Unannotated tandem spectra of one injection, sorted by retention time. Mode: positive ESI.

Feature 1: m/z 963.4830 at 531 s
963.4802 : 100; 103.0757 : 68; 147.1014 : 14; 89.0602 : 6; 147.0473 : 5; 95.0163 : 5; 104.0789 : 4; 225.0425 : 3; 133.0858 : 3; 87.0444 : 3
299.0608 : 3; 91.0579 : 2; 117.0911 : 2; 285.0092 : 2; 447.3485 : 2; 155.0704 : 2; 195.0508 : 1; 148.1050 : 1

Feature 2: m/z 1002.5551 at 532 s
103.0758 : 100; 147.1016 : 22; 299.0616 : 14; 147.0472 : 5; 237.0790 : 5; 89.0602 : 5; 225.0426 : 5; 104.0791 : 5; 181.0711 : 4; 167.0555 : 3
300.0621 : 3; 207.0868 : 3; 95.0164 : 3; 133.0860 : 3; 87.0446 : 2; 385.1164 : 2; 251.1131 : 2; 115.0757 : 2

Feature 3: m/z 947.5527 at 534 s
947.5599 : 100; 103.0757 : 94; 147.1015 : 23; 89.0602 : 9; 595.3801 : 8; 147.0471 : 8; 769.4244 : 7; 95.0164 : 7; 104.0791 : 6; 348.1815 : 6
133.0859 : 5; 770.4293 : 4; 87.0447 : 4; 225.0429 : 4; 299.0617 : 3; 117.0912 : 3; 155.0702 : 3; 577.3710 : 3

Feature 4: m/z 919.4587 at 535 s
919.4546 : 100; 103.0758 : 72; 147.1015 : 15; 89.0603 : 8; 104.0791 : 5; 147.0471 : 5; 95.0164 : 5; 133.0860 : 4; 87.0446 : 3; 91.0579 : 3
225.0430 : 3; 299.0610 : 2; 285.0093 : 2; 167.0555 : 2; 145.0679 : 2; 191.0729 : 2; 447.3483 : 2; 117.0914 : 2

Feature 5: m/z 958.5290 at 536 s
103.0758 : 100; 147.1016 : 21; 299.0616 : 14; 147.0472 : 5; 104.0790 : 5; 89.0602 : 5; 181.0711 : 4; 237.0793 : 4; 225.0427 : 4; 167.0555 : 4
300.0620 : 3; 207.0869 : 3; 95.0164 : 3; 91.0580 : 3; 133.0860 : 2; 385.1171 : 2; 87.0446 : 2

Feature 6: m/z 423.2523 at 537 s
359.2090 : 100; 189.0057 : 84; 174.9903 : 71; 377.2197 : 70; 173.0108 : 49; 177.0081 : 47; 103.0758 : 42; 341.1983 : 32; 203.0213 : 32; 361.2047 : 32
116.9722 : 29; 360.2118 : 25; 158.9951 : 24; 395.2299 : 24; 116.9847 : 24; 191.0038 : 23; 187.0291 : 23; 379.2159 : 22

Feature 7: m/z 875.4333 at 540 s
103.0757 : 100; 875.4283 : 61; 147.1015 : 20; 89.0602 : 11; 147.0471 : 8; 133.0859 : 6; 104.0791 : 6; 95.0163 : 6; 225.0424 : 4; 87.0446 : 4
91.0579 : 4; 299.0621 : 3; 117.0911 : 3; 285.0099 : 3; 227.0211 : 2; 447.3455 : 2; 191.0735 : 2; 155.0693 : 2

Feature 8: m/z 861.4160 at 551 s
861.4138 : 100; 103.0758 : 43; 147.1015 : 9; 89.0602 : 5; 147.0472 : 4; 579.3354 : 4; 104.0791 : 4; 133.0860 : 3; 95.0164 : 3; 87.0446 : 2
299.0611 : 2; 225.0422 : 2; 91.0579 : 1; 167.0560 : 1; 117.0911 : 1; 191.0736 : 1; 115.0753 : 1; 219.0756 : 1

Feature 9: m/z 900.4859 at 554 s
103.0758 : 100; 147.1015 : 22; 299.0616 : 16; 167.0554 : 14; 89.0602 : 12; 133.0860 : 8; 147.0471 : 7; 104.0803 : 5; 225.0426 : 5; 95.0164 : 5
149.0468 : 5; 87.0455 : 5; 300.0621 : 4; 91.0579 : 4; 117.0912 : 3; 237.0793 : 3; 191.0732 : 2; 115.0770 : 2

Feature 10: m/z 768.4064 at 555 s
103.0757 : 100; 147.1015 : 27; 299.0614 : 12; 167.0554 : 12; 147.0472 : 10; 237.0791 : 7; 104.0790 : 5; 225.0428 : 5; 89.0602 : 5; 311.0972 : 5
207.0867 : 4; 149.0447 : 4; 191.0733 : 4; 300.0622 : 4; 159.1016 : 3; 115.0757 : 3; 768.4037 : 3; 251.1129 : 3

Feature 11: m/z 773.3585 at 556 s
773.3607 : 100; 103.0757 : 35; 147.1015 : 8; 491.2825 : 5; 147.0472 : 4; 89.0602 : 4; 95.0164 : 3; 104.0791 : 2; 133.0861 : 2; 225.0429 : 2
91.0579 : 2; 299.0617 : 2; 87.0446 : 1; 145.0678 : 1; 492.2844 : 1; 191.0731 : 1; 167.0552 : 1; 285.0096 : 1

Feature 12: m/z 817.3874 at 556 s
817.3904 : 100; 103.0757 : 82; 147.1015 : 19; 89.0602 : 11; 133.0860 : 7; 147.0473 : 7; 95.0164 : 6; 104.0792 : 6; 225.0429 : 4; 91.0580 : 4
299.0614 : 4; 87.0445 : 4; 145.0679 : 3; 117.0913 : 3; 167.0556 : 2; 191.0736 : 2; 285.0103 : 2; 535.3101 : 2

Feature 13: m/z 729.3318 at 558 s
729.3339 : 100; 103.0757 : 21; 147.1015 : 4; 447.2567 : 4; 89.0602 : 3; 147.0471 : 2; 95.0163 : 2; 133.0860 : 2; 104.0790 : 1; 91.0580 : 1
225.0429 : 1; 299.0628 : 1; 87.0445 : 1; 448.2586 : 1; 309.2789 : 1; 145.0679 : 1; 195.0501 : 1; 359.0298 : 1

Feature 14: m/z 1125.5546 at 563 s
103.0757 : 100; 1125.5519 : 73; 147.1015 : 21; 309.2786 : 12; 255.2317 : 12; 89.0602 : 11; 104.0803 : 7; 95.0163 : 6; 147.0475 : 6; 133.0861 : 6
225.0462 : 5; 91.0588 : 4; 87.0455 : 4

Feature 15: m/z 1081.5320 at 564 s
103.0757 : 100; 1081.5254 : 96; 147.1016 : 20; 255.2316 : 16; 309.2786 : 10; 89.0602 : 10; 104.0790 : 7; 147.0471 : 6; 95.0163 : 6; 133.0859 : 5
87.0445 : 5; 225.0426 : 4; 91.0578 : 3; 299.0630 : 3; 117.0913 : 2; 167.0560 : 2; 227.0231 : 2; 285.0105 : 2

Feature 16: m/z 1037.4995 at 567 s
103.0758 : 100; 1037.4996 : 72; 147.1015 : 21; 89.0602 : 9; 147.0473 : 6; 104.0790 : 6; 133.0860 : 6; 95.0162 : 5; 87.0446 : 4; 91.0578 : 3
225.0429 : 3; 299.0621 : 3; 117.0915 : 3; 447.3489 : 2; 227.0227 : 2; 167.0556 : 2

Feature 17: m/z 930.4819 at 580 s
103.0758 : 100; 147.1015 : 23; 239.0949 : 16; 299.0615 : 10; 147.0472 : 10; 89.0602 : 8; 167.0554 : 7; 91.0579 : 5; 104.0790 : 5; 225.0428 : 4
87.0446 : 4; 133.0860 : 4; 95.0164 : 4; 237.0792 : 4; 191.0736 : 4; 115.0756 : 3; 117.0912 : 3; 240.0953 : 3

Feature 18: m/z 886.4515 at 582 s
103.0757 : 100; 147.1015 : 23; 239.0949 : 14; 147.0472 : 11; 299.0615 : 10; 167.0554 : 6; 89.0603 : 5; 237.0789 : 5; 104.0791 : 5; 91.0579 : 5
191.0734 : 5; 95.0163 : 4; 225.0429 : 4; 115.0755 : 4; 133.0858 : 3; 87.0446 : 3; 240.0954 : 3; 159.1017 : 3

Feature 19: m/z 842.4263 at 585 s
103.0757 : 100; 147.1015 : 24; 239.0949 : 13; 299.0614 : 10; 147.0471 : 9; 167.0554 : 6; 237.0789 : 6; 104.0790 : 5; 89.0602 : 5; 91.0579 : 5
225.0427 : 4; 191.0733 : 4; 95.0163 : 4; 87.0445 : 4; 133.0860 : 3; 311.0968 : 3; 115.0756 : 3; 195.0504 : 3

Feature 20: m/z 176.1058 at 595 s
135.0791 : 100; 134.0713 : 62; 176.1058 : 54; 82.0531 : 32; 95.0609 : 24; 94.0530 : 20; 136.0861 : 15; 108.0685 : 11; 93.0452 : 10; 161.0820 : 9
136.0742 : 8; 120.0558 : 8; 122.0715 : 7; 110.0716 : 6; 153.0895 : 6; 137.0822 : 6; 149.0823 : 6; 83.0609 : 5

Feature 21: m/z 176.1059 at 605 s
135.0791 : 100; 176.1058 : 64; 134.0713 : 53; 82.0531 : 34; 95.0608 : 25; 94.0530 : 15; 136.0861 : 14; 93.0452 : 10; 161.0820 : 10; 108.0685 : 9
136.0742 : 8; 122.0714 : 7; 120.0557 : 7; 153.0895 : 7; 149.0822 : 5; 137.0822 : 5; 110.0716 : 5; 97.0765 : 5

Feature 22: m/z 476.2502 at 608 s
200.2371 : 100; 155.0701 : 79; 433.2068 : 57; 201.2403 : 19; 173.0834 : 19; 434.2087 : 17; 217.1103 : 16; 156.0758 : 9; 389.1871 : 8; 111.0453 : 8
85.0771 : 4; 129.0555 : 3; 130.1607 : 2; 116.1446 : 2; 358.3177 : 2; 83.0501 : 2; 392.1066 : 2; 457.0476 : 2

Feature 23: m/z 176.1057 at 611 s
135.0791 : 100; 176.1058 : 67; 134.0713 : 61; 82.0531 : 37; 95.0608 : 28; 136.0862 : 18; 94.0530 : 17; 135.0668 : 14; 93.0452 : 11; 136.0741 : 10
161.0820 : 10; 108.0685 : 9; 122.0714 : 8; 110.0716 : 7; 137.0821 : 7; 120.0557 : 7; 153.0896 : 7; 149.0822 : 6

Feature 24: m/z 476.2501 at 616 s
200.2373 : 100; 155.0702 : 83; 433.2065 : 59; 173.0834 : 24; 201.2438 : 19; 217.1072 : 18; 434.2090 : 16; 389.1889 : 13; 111.0456 : 13; 83.0506 : 4
156.0757 : 3; 130.1606 : 3; 426.4822 : 3; 85.0773 : 3; 199.0970 : 3; 129.0555 : 2; 129.8264 : 2; 177.0800 : 2

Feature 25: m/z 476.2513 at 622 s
200.2370 : 100; 433.2065 : 96; 155.0702 : 89; 173.0810 : 25; 434.2100 : 24; 201.2403 : 21; 217.1105 : 15; 389.1885 : 12; 111.0455 : 11; 156.0757 : 10
85.0772 : 4; 83.0503 : 4; 129.0563 : 3; 130.1612 : 3; 127.0765 : 3; 234.8380 : 2; 376.2962 : 2

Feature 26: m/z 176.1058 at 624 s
135.0791 : 100; 176.1059 : 64; 134.0713 : 58; 82.0531 : 35; 95.0608 : 26; 136.0865 : 19; 135.0670 : 15; 94.0530 : 15; 136.0744 : 12; 93.0452 : 11
161.0819 : 10; 108.0685 : 9; 137.0822 : 8; 110.0716 : 8; 122.0715 : 8; 120.0558 : 8; 153.0895 : 7; 149.0824 : 6

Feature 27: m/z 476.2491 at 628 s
200.2372 : 100; 155.0702 : 85; 433.2068 : 80; 434.2103 : 21; 201.2440 : 19; 173.0833 : 17; 217.1072 : 15; 389.1877 : 11; 156.0752 : 4; 111.0453 : 4
127.0766 : 3; 390.1871 : 2; 256.0866 : 2; 104.1020 : 2; 130.1604 : 2

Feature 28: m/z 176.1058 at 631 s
135.0791 : 100; 176.1058 : 68; 134.0713 : 59; 82.0531 : 41; 95.0609 : 29; 136.0863 : 20; 94.0531 : 16; 135.0669 : 16; 93.0452 : 11; 161.0821 : 11
136.0743 : 11; 122.0715 : 10; 108.0686 : 9; 137.0821 : 8; 120.0558 : 8; 153.0896 : 8; 149.0823 : 7; 110.0716 : 7

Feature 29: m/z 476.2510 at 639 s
200.2374 : 100; 155.0702 : 97; 433.2065 : 63; 201.2409 : 25; 173.0808 : 22; 434.2112 : 17; 217.1069 : 16; 389.1810 : 15; 111.0456 : 9; 156.0749 : 4
261.1348 : 4; 345.1605 : 4; 199.0983 : 3; 116.1448 : 3; 183.0256 : 3; 180.7930 : 3; 390.1920 : 2; 318.2639 : 2

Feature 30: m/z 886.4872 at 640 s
103.0757 : 100; 147.1015 : 15; 89.0601 : 11; 95.0163 : 6; 147.0471 : 6; 104.0803 : 5; 225.0435 : 4; 91.0580 : 4; 299.0608 : 4; 133.0863 : 4
87.0454 : 4; 285.0150 : 3; 167.0579 : 3; 359.0331 : 2; 117.0923 : 2; 145.0698 : 2; 115.0767 : 2

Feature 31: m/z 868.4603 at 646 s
103.0757 : 100; 147.1014 : 18; 89.0612 : 11; 147.0472 : 8; 225.0463 : 6; 133.0879 : 5; 104.0801 : 5; 95.0174 : 5; 299.0666 : 5; 868.4523 : 4
91.0586 : 4; 87.0454 : 4; 495.2809 : 3; 90.9778 : 3; 363.2016 : 3

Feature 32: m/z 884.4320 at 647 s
103.0758 : 100; 147.1034 : 14; 89.0611 : 8; 95.0172 : 6; 868.6857 : 4; 104.0800 : 3; 225.0465 : 3; 147.0486 : 3; 91.0587 : 3; 868.9301 : 3
868.2073 : 3; 539.3099 : 3; 319.1780 : 2; 90.9778 : 2; 813.8856 : 2; 877.3940 : 2; 299.0657 : 2; 282.8943 : 2

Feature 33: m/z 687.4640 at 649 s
687.4640 : 100; 270.3154 : 23; 271.3184 : 21; 103.0758 : 15; 90.9781 : 6; 226.9545 : 4; 89.0606 : 3; 158.9656 : 3; 346.7935 : 2; 309.2824 : 2
670.3243 : 2; 670.5773 : 2; 604.8806 : 1; 481.9976 : 1; 474.6698 : 1; 272.3252 : 1; 414.7847 : 1; 552.3749 : 1

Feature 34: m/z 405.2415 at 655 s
130.1591 : 100; 332.8213 : 27; 330.8195 : 24; 389.1805 : 24; 155.0701 : 22; 360.8103 : 14; 200.2374 : 14; 358.8144 : 11; 131.1627 : 10; 304.8198 : 9
173.0833 : 8; 331.8244 : 8; 302.8245 : 6; 350.8248 : 6; 348.8365 : 4; 342.8065 : 4; 217.1099 : 4; 390.1903 : 4

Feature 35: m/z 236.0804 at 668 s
213.9225 : 100; 236.0803 : 66; 155.0702 : 54; 201.9226 : 27; 163.0275 : 25; 203.9414 : 21; 183.9148 : 18; 231.9331 : 18; 169.9326 : 18; 214.0860 : 17
173.0808 : 11; 193.0975 : 10; 84.9603 : 10; 219.9335 : 9; 155.9750 : 9; 113.9653 : 8; 214.9264 : 8; 83.0505 : 8

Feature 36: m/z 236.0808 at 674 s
213.9225 : 100; 236.0803 : 39; 155.0702 : 31; 201.9226 : 27; 203.9384 : 23; 183.9148 : 21; 169.9329 : 18; 231.9335 : 15; 163.0275 : 14; 219.9331 : 13
214.0856 : 11; 214.9265 : 8; 193.0979 : 7; 173.0810 : 7; 113.9652 : 7; 185.9309 : 6; 111.0455 : 5; 181.0647 : 5

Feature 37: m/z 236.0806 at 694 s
213.9225 : 100; 201.9226 : 27; 183.9120 : 24; 203.9382 : 22; 236.0803 : 20; 169.9328 : 18; 231.9330 : 17; 155.0701 : 16; 219.9333 : 12; 214.9263 : 8
163.0301 : 7; 185.9277 : 6; 173.0834 : 4; 214.0856 : 4; 213.8938 : 4; 111.0456 : 3; 193.0998 : 3; 186.9380 : 3

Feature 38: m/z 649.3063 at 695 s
155.0702 : 100; 217.1076 : 26; 173.0834 : 20; 111.0454 : 15; 646.5140 : 4

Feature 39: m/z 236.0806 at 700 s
213.9225 : 100; 201.9226 : 23; 183.9121 : 19; 203.9382 : 18; 231.9329 : 18; 169.9328 : 17; 236.0802 : 16; 155.0702 : 14; 219.9331 : 12; 214.9265 : 8
163.0276 : 6; 185.9302 : 5; 214.0892 : 4; 173.0833 : 4; 111.0457 : 3; 193.0999 : 3; 213.8938 : 3; 186.9382 : 3

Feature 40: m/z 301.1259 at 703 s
301.1255 : 100; 251.8848 : 29; 224.8984 : 24; 206.8899 : 15; 254.8531 : 13; 277.8674 : 7; 213.9081 : 7; 268.8547 : 6; 256.8525 : 6; 269.8550 : 6
278.8738 : 6; 84.9611 : 5; 219.8801 : 4; 135.1225 : 4; 195.8972 : 4; 297.8503 : 4; 126.1498 : 3; 249.8893 : 3

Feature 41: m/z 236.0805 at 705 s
213.9225 : 100; 201.9226 : 26; 183.9121 : 21; 203.9383 : 21; 236.0803 : 19; 169.9328 : 18; 231.9330 : 16; 155.0701 : 14; 219.9330 : 12; 163.0277 : 7
214.9227 : 7; 185.9277 : 7; 214.0854 : 6; 173.0833 : 4; 213.8939 : 3; 193.0998 : 3; 202.9260 : 3; 229.0783 : 2

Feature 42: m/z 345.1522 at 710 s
345.1516 : 100; 155.0703 : 20; 322.8685 : 13; 173.0827 : 10; 309.8606 : 5; 84.9613 : 4; 294.8702 : 4; 217.1099 : 3; 340.2994 : 3; 156.0752 : 3

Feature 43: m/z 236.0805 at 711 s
213.9224 : 100; 201.9224 : 27; 236.0803 : 21; 183.9119 : 21; 203.9383 : 21; 155.0702 : 18; 169.9327 : 18; 231.9331 : 16; 219.9331 : 10; 214.9265 : 9
163.0300 : 8; 214.0857 : 7; 185.9277 : 5; 173.0832 : 4; 181.0618 : 4; 111.0456 : 4; 213.8937 : 4; 193.0999 : 3

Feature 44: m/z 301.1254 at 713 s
301.1256 : 100; 251.8889 : 18; 224.9014 : 14; 254.8531 : 13; 206.8894 : 5; 155.0713 : 5; 195.8976 : 5; 213.9074 : 5; 269.8544 : 4; 277.8695 : 4
211.2212 : 4; 205.0734 : 3; 94.9235 : 3; 83.0159 : 3; 95.1228 : 3

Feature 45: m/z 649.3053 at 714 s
155.0702 : 100; 217.1104 : 33; 173.0834 : 22; 111.0452 : 12; 649.3101 : 8; 416.4062 : 6; 617.8861 : 5; 264.0913 : 5

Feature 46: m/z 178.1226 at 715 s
178.1255 : 100; 119.0510 : 49; 155.9771 : 16; 174.9877 : 15; 91.0558 : 14; 120.0544 : 6; 172.9551 : 5; 132.9607 : 4; 141.9611 : 3; 88.0231 : 3
96.9392 : 3; 156.9780 : 3; 132.1037 : 2; 102.9499 : 2; 131.9761 : 2; 128.9525 : 2; 114.9499 : 2; 142.9686 : 2

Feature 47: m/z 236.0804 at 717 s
213.9224 : 100; 201.9225 : 25; 236.0804 : 23; 203.9382 : 23; 155.0702 : 20; 183.9120 : 19; 231.9329 : 17; 169.9326 : 15; 219.9332 : 10; 163.0276 : 10
214.9232 : 8; 214.0857 : 7; 185.9304 : 6; 173.0833 : 5; 111.0443 : 4; 193.0997 : 4; 213.8945 : 4; 181.0406 : 3

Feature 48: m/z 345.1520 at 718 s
345.1518 : 100; 155.0723 : 21; 173.0836 : 15; 322.8686 : 12; 111.0449 : 4; 294.8726 : 4; 217.1103 : 4; 332.3923 : 3; 298.2303 : 3; 167.8009 : 2
225.7761 : 2

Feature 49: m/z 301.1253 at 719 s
301.1254 : 100; 251.8851 : 22; 254.8522 : 12; 224.9001 : 12; 269.8535 : 6; 277.8688 : 5; 206.8906 : 5; 213.9077 : 4; 268.8532 : 4; 256.8523 : 4
195.8973 : 4; 209.1039 : 3; 139.0461 : 3

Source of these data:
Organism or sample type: Homo sapiens
Acquired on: Q Exactive
Study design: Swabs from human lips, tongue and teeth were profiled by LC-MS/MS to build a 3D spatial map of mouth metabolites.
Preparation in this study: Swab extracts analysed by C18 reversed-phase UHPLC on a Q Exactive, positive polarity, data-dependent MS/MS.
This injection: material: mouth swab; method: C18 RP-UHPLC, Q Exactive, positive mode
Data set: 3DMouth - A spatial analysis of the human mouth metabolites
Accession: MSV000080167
